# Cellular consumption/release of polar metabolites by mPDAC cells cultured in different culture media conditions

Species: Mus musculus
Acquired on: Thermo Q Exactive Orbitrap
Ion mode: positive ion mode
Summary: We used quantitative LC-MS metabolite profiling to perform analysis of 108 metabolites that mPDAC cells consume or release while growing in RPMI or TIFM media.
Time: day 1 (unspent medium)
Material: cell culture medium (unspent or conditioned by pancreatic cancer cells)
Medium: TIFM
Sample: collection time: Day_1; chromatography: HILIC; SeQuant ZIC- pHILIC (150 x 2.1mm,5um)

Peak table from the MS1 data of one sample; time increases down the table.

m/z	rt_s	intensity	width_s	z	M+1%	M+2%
117.104	11	4.5e4	24	-	-	-
117.104	35	4.5e4	15	-	-	-
185.202	40	4.1e4	61	-	-	-
220.134	41	7.3e4	102	-	-	-
133.064	46	3.8e4	10	-	-	-
159.500	49	4.1e4	10	-	-	-
104.075	50	4.1e4	49	-	-	-
117.104	50	4.0e4	10	-	-	-
117.104	54	3.8e4	7	-	-	-
399.892	55	3.8e4	77	-	-	-
159.501	61	4.1e4	16	-	-	-
145.986	75	3.9e4	69	-	-	-
159.504	75	3.9e4	19	-	-	-
104.074	82	4.1e4	27	-	-	-
239.150	86	5.3e4	88	-	-	-
307.097	86	3.8e4	11	-	-	-
171.186	89	6.9e4	53	-	-	-
146.981	90	2.5e5	102	-	-	-
354.338	91	2.5e5	80	-	-	-
423.991	91	3.8e4	7	-	-	-
159.505	94	3.9e4	16	-	-	-
144.983	100	6.4e5	102	-	-	-
355.341	100	6.5e4	75	-	-	-
104.075	102	4.5e4	7	-	-	-
194.085	106	9.2e5	9	-	-	-
591.497	107	4.9e5	18	-	-	-
157.170	107	3.1e5	22	-	-	-
792.627	108	9.0e5	13	-	-	-
674.684	108	8.8e5	18	-	-	-
804.679	108	6.8e5	9	-	-	-
674.462	108	5.4e5	8	-	-	-
925.743	108	5.1e5	12	-	-	-
846.683	108	4.7e5	7	-	-	-
480.839	108	3.2e5	5	-	-	-
950.635	109	9.3e5	13	1	62	-
799.645	109	8.0e5	23	-	-	-
647.460	109	6.7e5	18	-	-	-
644.647	109	5.3e5	14	-	-	-
430.390	109	5.2e5	21	-	-	-
689.612	109	5.0e5	13	-	-	-
